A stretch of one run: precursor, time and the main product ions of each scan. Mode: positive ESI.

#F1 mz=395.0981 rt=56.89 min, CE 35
# Peak m/z	Abundance
118.925	4
126.977	3
146.949	100
147.949	27
165.026	3
231.092	2
291.088	8
292.096	5
377.200	9
378.141	7

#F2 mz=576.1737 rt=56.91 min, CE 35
# Peak m/z	Abundance
217.022	4
309.116	3
327.055	3
345.227	17
359.232	2
395.081	66
429.139	23
447.144	49
465.162	100
541.253	3
557.358	5
558.707	15

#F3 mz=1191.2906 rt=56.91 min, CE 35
# Peak m/z	Abundance
519.118	100
543.200	2
597.192	3
615.035	2
632.860	2
723.321	3
760.945	8
779.251	30
801.659	3
827.230	4
844.820	18
873.196	6
925.399	3
943.307	20
985.016	4
991.417	19
1026.070	3
1027.245	90
1104.923	5
1129.293	3
1148.984	9
1160.208	3
1173.249	15

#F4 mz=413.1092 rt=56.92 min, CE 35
# Peak m/z	Abundance
126.986	4
130.828	4
147.046	3
156.938	4
207.211	4
220.952	4
229.053	3
233.272	8
236.286	11
252.313	4
258.888	6
269.204	5
297.167	4
301.143	4
309.355	4
311.223	4
315.250	3
322.320	6
334.761	5
338.176	5
358.107	7
366.163	8
367.276	9
368.224	5
376.232	10
377.412	9
394.328	88
395.294	100

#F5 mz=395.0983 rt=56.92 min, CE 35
# Peak m/z	Abundance
119.029	4
126.963	3
146.941	100
148.008	23
165.068	3
231.062	3
291.091	10
292.246	4
377.192	11
378.229	8

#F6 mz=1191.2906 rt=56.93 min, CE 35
# Peak m/z	Abundance
433.189	5
519.127	100
561.172	2
597.300	3
761.296	3
779.176	11
845.219	7
943.217	4
991.204	3
1009.195	9
1027.247	61

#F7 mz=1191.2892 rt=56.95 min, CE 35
# Peak m/z	Abundance
433.222	6
475.182	4
519.179	100
561.231	2
597.435	8
615.308	4
633.369	3
647.062	3
761.401	3
779.233	34
845.211	10
881.431	8
943.303	20
1009.303	13
1026.085	8
1027.274	94
1172.208	8

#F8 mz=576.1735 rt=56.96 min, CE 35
# Peak m/z	Abundance
199.167	2
217.049	3
255.084	3
309.148	3
325.168	4
327.109	2
345.255	16
395.131	63
411.187	3
428.969	30
447.264	55
465.172	100
482.250	4
557.142	2
558.318	19

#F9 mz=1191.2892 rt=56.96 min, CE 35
# Peak m/z	Abundance
433.154	5
519.261	100
597.245	3
761.224	2
779.108	9
845.152	5
943.272	4
991.094	3
1009.111	10
1026.706	9
1027.312	51

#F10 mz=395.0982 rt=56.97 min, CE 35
# Peak m/z	Abundance
118.937	5
126.954	4
146.878	100
147.943	30
165.048	5
231.059	2
291.092	11
292.084	7
377.194	10
378.228	11

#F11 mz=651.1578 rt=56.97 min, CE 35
# Peak m/z	Abundance
271.079	100
272.077	19
403.276	2
433.122	4
475.143	3
519.158	67
520.218	20
565.149	6

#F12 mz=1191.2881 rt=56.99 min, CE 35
# Peak m/z	Abundance
433.166	4
519.219	100
561.147	2
597.308	3
761.239	3
779.279	9
845.247	7
943.163	6
991.155	3
1009.213	10
1027.151	61

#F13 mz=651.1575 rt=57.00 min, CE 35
# Peak m/z	Abundance
271.091	100
272.177	24
403.230	3
433.144	4
475.241	4
519.149	66
520.163	26
565.159	5
566.222	2
633.227	2

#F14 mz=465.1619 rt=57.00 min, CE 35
# Peak m/z	Abundance
217.075	9
284.202	15
294.103	10
310.239	12
345.109	100
349.180	14
356.385	13
360.231	9
367.069	19
370.300	15
393.297	9
407.325	17
429.317	17
434.292	10
446.083	21
447.248	47

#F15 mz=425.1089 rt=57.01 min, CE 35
# Peak m/z	Abundance
144.937	12
176.963	100
195.099	4
321.181	9
406.454	5
407.294	12

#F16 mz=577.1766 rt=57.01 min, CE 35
# Peak m/z	Abundance
217.032	5
325.052	5
326.787	3
345.225	12
395.068	45
396.180	15
428.982	31
429.859	5
447.127	62
448.257	10
465.073	100
466.189	19
482.165	3
541.179	4
545.970	3
547.393	2
558.399	9
559.129	9
567.650	3

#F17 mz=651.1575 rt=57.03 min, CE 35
# Peak m/z	Abundance
271.105	100
272.125	19
433.068	5
434.238	2
475.258	3
519.194	63
520.149	23
565.139	7
566.220	2

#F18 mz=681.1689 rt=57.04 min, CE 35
# Peak m/z	Abundance
286.193	11
301.078	100
302.238	11
463.132	5
464.213	4
505.165	3
533.190	3
549.150	47
551.374	7
595.168	6
662.376	4
663.329	4

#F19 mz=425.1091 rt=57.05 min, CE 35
# Peak m/z	Abundance
145.008	14
176.985	100
194.980	4
321.147	9
406.218	4
407.251	13

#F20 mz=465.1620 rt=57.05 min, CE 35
# Peak m/z	Abundance
189.162	4
199.070	13
216.923	9
222.957	5
233.050	23
261.212	7
271.033	9
303.240	18
309.243	11
320.733	12
324.959	25
327.194	13
345.056	57
377.698	12
391.356	9
397.153	15
400.460	5
401.386	15
407.393	13
429.351	44
439.092	9
447.292	100
449.954	9
456.320	11

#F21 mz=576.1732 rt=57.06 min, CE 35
# Peak m/z	Abundance
198.927	4
217.096	6
255.073	2
310.694	3
325.323	2
345.189	8
346.125	3
395.052	37
396.089	14
429.111	22
429.918	3
447.161	58
448.288	12
465.034	100
466.140	20
474.518	2
482.141	4
518.419	2
533.253	3
541.371	9
552.010	3
558.479	17
559.212	14
559.971	5
568.139	3

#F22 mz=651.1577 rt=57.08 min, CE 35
# Peak m/z	Abundance
271.080	100
403.241	2
433.170	6
475.269	4
519.154	65
565.149	7

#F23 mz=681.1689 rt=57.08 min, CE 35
# Peak m/z	Abundance
258.146	3
286.123	11
301.129	100
302.172	9
433.230	3
463.175	5
464.245	4
505.226	4
549.236	46
551.253	3
595.137	7
662.487	4
663.354	3

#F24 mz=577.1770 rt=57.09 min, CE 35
# Peak m/z	Abundance
198.864	2
217.088	5
288.245	2
329.055	4
345.178	11
358.773	3
385.397	4
391.234	3
395.111	59
396.112	19
415.321	2
429.112	25
447.257	53
448.177	8
465.118	100
466.237	16
477.139	5
491.400	3
495.444	3
541.040	12
554.325	3
558.384	14
559.306	8
563.335	2

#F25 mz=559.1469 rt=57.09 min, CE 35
# Peak m/z	Abundance
245.021	10
270.156	12
343.297	11
345.259	12
369.272	9
383.368	10
413.752	12
418.320	13
429.181	10
455.366	9
462.383	16
481.303	11
497.424	25
501.458	21
503.288	16
505.361	12
513.591	17
514.449	17
515.354	27
516.323	14
523.568	15
524.270	15
527.980	17
536.430	10
541.294	100
542.335	78
545.340	9
550.950	20

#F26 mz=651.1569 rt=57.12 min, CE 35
# Peak m/z	Abundance
271.056	100
403.247	2
433.222	5
475.242	4
519.141	64
565.134	6

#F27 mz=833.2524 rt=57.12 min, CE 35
# Peak m/z	Abundance
271.078	70
433.042	8
475.220	2
519.127	100
520.111	4
585.285	6
815.335	3

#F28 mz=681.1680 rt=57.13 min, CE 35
# Peak m/z	Abundance
258.115	3
286.164	12
301.092	100
302.228	7
463.109	5
505.215	4
549.180	50
551.306	3
595.151	6
662.261	4
663.210	4

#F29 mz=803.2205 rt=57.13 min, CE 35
# Peak m/z	Abundance
251.019	7
262.291	9
271.297	8
273.052	4
287.051	42
291.969	4
301.166	45
303.293	5
325.188	5
337.150	30
355.097	46
361.048	6
409.213	4
420.995	3
469.163	20
473.453	4
487.164	36
516.628	10
517.229	100
519.273	4
627.356	4
680.924	3
712.292	8
742.261	6
751.453	5
757.998	3
784.288	26
785.580	12

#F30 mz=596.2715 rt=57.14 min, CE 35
# Peak m/z	Abundance
181.114	4
193.129	4
208.158	4
223.188	100
321.056	3
381.315	6
464.235	2
578.223	2

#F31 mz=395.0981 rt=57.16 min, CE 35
# Peak m/z	Abundance
119.001	5
126.950	3
146.910	100
164.940	4
231.056	3
291.099	14
376.420	2
377.273	14

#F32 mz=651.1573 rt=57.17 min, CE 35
# Peak m/z	Abundance
271.068	100
433.210	5
475.264	4
519.180	61
565.115	7

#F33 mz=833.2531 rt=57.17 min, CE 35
# Peak m/z	Abundance
271.099	66
433.214	7
475.268	2
519.161	100
520.130	3
585.266	7
815.355	2

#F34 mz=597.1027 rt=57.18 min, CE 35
# Peak m/z	Abundance
193.162	4
195.084	3
208.150	4
223.139	100
224.236	6
301.138	2
320.854	3
381.213	5
389.167	5
433.142	32
511.211	2
553.230	21
579.351	7

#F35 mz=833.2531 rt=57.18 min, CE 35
# Peak m/z	Abundance
271.055	62
272.097	6
313.204	2
433.228	7
519.163	100
520.136	14
585.255	8
815.330	3

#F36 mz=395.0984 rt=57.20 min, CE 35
# Peak m/z	Abundance
118.954	5
126.964	3
146.906	100
165.039	4
231.036	3
291.145	14
377.067	15

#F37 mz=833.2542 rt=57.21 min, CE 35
# Peak m/z	Abundance
271.072	70
433.151	9
475.257	3
519.154	100
520.233	4
585.337	9

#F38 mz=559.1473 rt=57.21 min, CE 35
# Peak m/z	Abundance
234.293	8
235.052	10
264.953	9
267.108	11
297.102	9
311.166	9
324.136	9
331.309	7
334.020	9
395.275	44
404.294	18
409.071	14
424.126	8
425.749	11
429.192	14
441.187	13
454.709	14
496.435	11
500.180	18
511.617	14
514.254	16
517.946	9
522.330	49
527.540	14
528.527	9
540.333	56
541.331	100
550.209	22

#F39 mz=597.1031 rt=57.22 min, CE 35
# Peak m/z	Abundance
180.997	4
193.055	5
194.940	3
223.122	100
224.197	6
301.142	5
302.078	2
321.004	3
381.221	4
389.118	8
433.077	40
511.282	5
553.262	28
578.346	7
579.302	4

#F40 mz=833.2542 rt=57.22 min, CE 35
# Peak m/z	Abundance
271.048	66
272.069	5
433.168	8
519.126	100
520.214	14
585.225	10
815.257	2

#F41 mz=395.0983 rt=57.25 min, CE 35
# Peak m/z	Abundance
119.004	4
126.944	3
146.924	100
164.979	3
231.024	3
291.199	11
377.257	13

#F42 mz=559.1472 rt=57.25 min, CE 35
# Peak m/z	Abundance
263.262	25
316.099	23
326.137	58
353.282	25
379.135	26
395.221	62
414.029	28
415.421	38
416.652	44
426.494	28
433.035	23
448.216	32
488.666	36
491.391	36
493.349	30
508.066	28
512.789	25
514.430	27
515.350	68
521.003	44
529.041	32
538.140	27
539.114	27
540.459	100
541.406	98
542.314	29
549.455	62
550.763	68

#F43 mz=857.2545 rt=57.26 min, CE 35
# Peak m/z	Abundance
271.077	77
313.104	4
321.240	2
367.230	2
393.278	4
433.172	4
483.203	2
501.312	3
519.169	54
551.209	2
555.383	3
569.219	5
573.126	6
591.279	13
609.294	6
633.300	3
771.140	4
803.194	7
812.479	3
813.119	8
821.180	13
839.206	100

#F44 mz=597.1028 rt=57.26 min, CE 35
# Peak m/z	Abundance
178.059	4
181.150	2
193.154	4
195.057	3
223.131	100
224.198	10
301.183	4
302.263	3
303.265	2
381.210	4
389.096	11
407.065	2
433.114	67
449.392	2
511.288	4
553.237	43
560.101	3
569.424	2
578.382	10
579.459	15

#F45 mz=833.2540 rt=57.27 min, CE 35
# Peak m/z	Abundance
271.064	67
272.121	5
433.150	7
519.137	100
520.146	13
585.288	10
815.151	3

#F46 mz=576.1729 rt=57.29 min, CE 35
# Peak m/z	Abundance
165.054	2
385.261	2
395.110	100
447.247	4
463.173	2
464.920	6
476.350	2
485.156	5
494.826	2
531.522	3
532.403	3
539.820	4
557.367	24
558.335	29
558.949	18

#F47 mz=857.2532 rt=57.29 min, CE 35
# Peak m/z	Abundance
271.078	79
313.228	4
321.233	3
367.256	4
393.212	2
433.164	3
501.228	3
519.162	61
555.343	4
569.191	5
573.270	6
591.234	18
609.299	6
615.253	3
770.785	3
771.481	3
785.296	2
803.168	5
813.208	8
821.246	8
839.115	100
839.780	2

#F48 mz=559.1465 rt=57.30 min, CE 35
# Peak m/z	Abundance
294.058	9
307.382	9
337.059	15
339.144	6
395.199	33
398.319	11
413.090	8
425.950	13
438.063	11
448.251	9
456.881	8
461.504	7
469.268	7
471.753	14
476.986	13
485.412	6
486.453	14
495.166	6
497.325	7
508.143	7
513.999	7
522.290	7
523.226	22
526.090	7
540.451	37
541.275	100
549.260	38
550.376	10

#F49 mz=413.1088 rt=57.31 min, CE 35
# Peak m/z	Abundance
147.125	5
177.212	3
191.246	3
209.049	6
235.056	3
266.288	4
271.985	4
273.205	5
283.196	3
296.088	3
301.140	6
314.326	6
337.178	5
343.112	4
349.225	4
354.358	3
356.362	3
363.064	4
366.243	15
367.299	7
368.219	6
369.158	22
371.426	5
376.932	3
394.470	59
395.363	100
403.378	7
404.394	6

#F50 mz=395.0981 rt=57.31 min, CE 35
# Peak m/z	Abundance
119.021	4
126.932	4
146.903	100
147.925	36
165.047	4
213.126	2
231.094	2
291.099	11
292.130	8
377.258	11
378.283	13

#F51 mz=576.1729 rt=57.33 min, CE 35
# Peak m/z	Abundance
186.893	2
203.803	2
249.110	5
273.125	4
279.206	2
289.009	2
315.125	3
345.316	7
359.040	9
395.265	100
410.863	2
414.749	4
447.328	7
465.222	4
472.143	3
484.538	3
501.255	3
502.555	3
514.179	2
517.250	2
527.762	2
531.461	7
541.452	3
543.767	7
546.154	3
550.299	2
557.622	28
558.630	43

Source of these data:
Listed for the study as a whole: Petroselinum crispum, blank sample
Acquired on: LTQ-FT (Thermo Fisher Scientific)
Sample: tissue: shoot; organism: Petroselinum crispum; treatment: cultivation shelf grown; cultivar: Paramount
Dataset: LC-MS analysis of parsley
